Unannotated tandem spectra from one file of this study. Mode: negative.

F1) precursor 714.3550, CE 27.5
61.9883	1000

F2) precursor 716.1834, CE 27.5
275.0352	43
289.0508	91
290.0583	105
291.0652	45
304.0375	90
304.0744	48
305.0448	54
319.0610	218
334.0848	43
364.0585	49
366.0743	48
379.0822	1000
380.0854	66
673.1782	58

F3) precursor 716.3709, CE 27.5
61.9883	1000

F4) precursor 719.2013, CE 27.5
96.9601	1000
287.0959	190

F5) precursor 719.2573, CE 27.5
59.0137	154
80.9651	85
299.0440	46
441.1943	110
443.2076	69
497.1837	60
498.1546	184
512.1708	118
513.1769	123
555.2839	155
600.2228	1000
601.2275	285
631.2402	44
632.2150	40

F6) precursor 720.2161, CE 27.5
59.0138	37
61.9883	1000

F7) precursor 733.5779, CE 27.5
277.2169	27
455.3528	1000
456.3568	106

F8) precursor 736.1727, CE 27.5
61.9883	1000

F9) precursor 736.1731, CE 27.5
61.9883	1000

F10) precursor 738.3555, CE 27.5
61.9883	1000

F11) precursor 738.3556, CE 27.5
61.9883	1000

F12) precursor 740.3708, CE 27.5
61.9883	1000

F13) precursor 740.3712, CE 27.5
61.9883	1000

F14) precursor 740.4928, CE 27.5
61.9883	1000

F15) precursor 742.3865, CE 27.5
61.9883	1000

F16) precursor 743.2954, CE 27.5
96.9601	1000
287.0957	292

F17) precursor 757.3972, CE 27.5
59.0138	1000
103.0149	778

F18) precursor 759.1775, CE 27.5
85.0044	118
261.0557	49
275.0349	64
289.0508	146
290.0586	119
291.0657	54
304.0378	134
304.0741	52
305.0449	71
319.0612	284
320.0655	48
364.0586	54
379.0822	1000
380.0853	96

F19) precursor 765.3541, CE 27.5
60.9931	180
87.0089	36
88.0040	20
88.9881	1000
89.0244	505
397.1349	35

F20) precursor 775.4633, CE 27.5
79.9574	28
96.9601	1000

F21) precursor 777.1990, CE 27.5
59.0138	1000
103.0045	105
103.0149	681
379.0816	106

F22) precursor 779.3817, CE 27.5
59.0138	1000
103.0149	716

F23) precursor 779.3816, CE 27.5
59.0138	1000
103.0150	738

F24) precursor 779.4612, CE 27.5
96.9601	667
265.1477	1000
266.1506	36

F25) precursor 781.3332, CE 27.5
96.9601	1000
287.0958	229

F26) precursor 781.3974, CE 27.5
59.0138	1000
103.0149	682

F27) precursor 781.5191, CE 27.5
59.0138	1000
103.0149	891

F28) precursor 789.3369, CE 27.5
96.9601	1000
287.0958	301

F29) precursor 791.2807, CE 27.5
96.9601	1000
287.0959	218

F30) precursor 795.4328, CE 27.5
99.9258	88
116.9286	1000
117.9287	24

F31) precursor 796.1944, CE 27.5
61.9883	1000

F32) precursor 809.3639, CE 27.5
96.9601	1000
289.1115	537
290.1150	20

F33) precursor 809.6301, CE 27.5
455.3530	1000
456.3555	69

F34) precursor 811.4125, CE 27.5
83.0503	54
163.1129	43
165.1283	29
185.1184	34
209.1183	1000
210.1217	60
211.1344	122
227.1290	531
228.1323	27
229.1450	25
259.1552	36

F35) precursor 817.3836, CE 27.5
59.0138	1000
71.0140	21
96.9931	37
141.0170	533
277.2172	60
359.2207	52
397.1348	129
415.1446	31
419.1170	30
437.1290	45
697.3387	42

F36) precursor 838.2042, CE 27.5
61.9883	1000
379.0822	26

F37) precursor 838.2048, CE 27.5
61.9883	1000
379.0823	177

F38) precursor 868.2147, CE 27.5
61.9883	1000
379.0821	55
380.0856	25

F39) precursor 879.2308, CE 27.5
103.0044	201
103.0150	1000
289.0510	29
290.0580	39
304.0384	21
319.0621	72
364.0584	21
379.0824	682
380.0859	44

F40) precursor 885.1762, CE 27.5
79.9574	189
95.9523	111
96.9601	1000
150.9707	20
152.9864	68
180.9815	25
225.0076	33
241.0023	197
505.0870	38
885.1763	306

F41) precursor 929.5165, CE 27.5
78.9590	256
96.9697	23
152.9959	393
171.0061	74
227.0334	27
245.0430	254
253.2175	103
481.2571	1000
482.2606	25

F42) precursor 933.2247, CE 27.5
247.0399	35
261.0555	38
273.0557	37
275.0351	71
276.0427	48
289.0508	111
290.0584	116
291.0661	46
304.0376	138
304.0741	50
305.0453	63
319.0610	294
364.0590	59
379.0822	1000

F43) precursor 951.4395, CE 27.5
69.9218	29
69.9251	48
113.0973	151
183.1393	55
293.2124	661
496.1368	52
497.1476	30
511.1600	42
567.1899	48
571.1902	30
599.2155	194
657.2209	130
854.4348	30
951.4390	1000

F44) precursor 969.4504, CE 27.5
455.1724	55
473.1840	72
496.1377	63
511.1618	84
512.1335	125
526.1495	71
527.1569	112
583.1840	41
599.2062	51
614.2018	1000
615.2084	195
629.2238	38
645.2213	56
673.2162	45

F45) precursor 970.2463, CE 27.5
275.0355	36
289.0511	66
290.0586	80
304.0379	58
304.0742	57
305.0446	36
305.0820	34
319.0610	148
334.0854	42
364.0586	58
366.0736	45
379.0821	1000
775.2063	32
907.2515	403

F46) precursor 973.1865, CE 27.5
79.9574	34
249.0555	70
263.0707	22
277.0504	95
291.0666	34
293.0459	50
320.0328	45
321.0401	91
335.0559	176
336.0638	181
351.0872	764
431.0439	1000

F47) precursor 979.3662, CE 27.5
79.9574	22
96.9601	1000
287.0959	217

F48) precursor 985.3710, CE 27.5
264.0428	74
275.0714	80
278.0581	75
279.0661	186
293.0818	99
294.0899	126
307.0612	96
308.1053	229
309.1127	186
321.0766	86
335.0924	176
337.1080	430
365.1028	555
409.0926	1000

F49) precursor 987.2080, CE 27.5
71.0136	23
79.9574	222
95.9523	50
96.9602	1000
122.9758	78
150.9708	60
194.9967	45
210.9917	190
268.9978	21
319.0612	23
379.0816	42
987.2086	474

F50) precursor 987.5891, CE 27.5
167.1440	20
195.1389	88
277.2171	39
293.2123	68
311.2227	1000
397.1349	67

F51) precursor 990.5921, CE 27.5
78.9590	840
96.9696	66
152.9957	179
171.0063	218
279.2326	108
402.2408	26
476.2780	1000

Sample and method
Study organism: Rostellularia procumbens
MS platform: Q Exactive
Title: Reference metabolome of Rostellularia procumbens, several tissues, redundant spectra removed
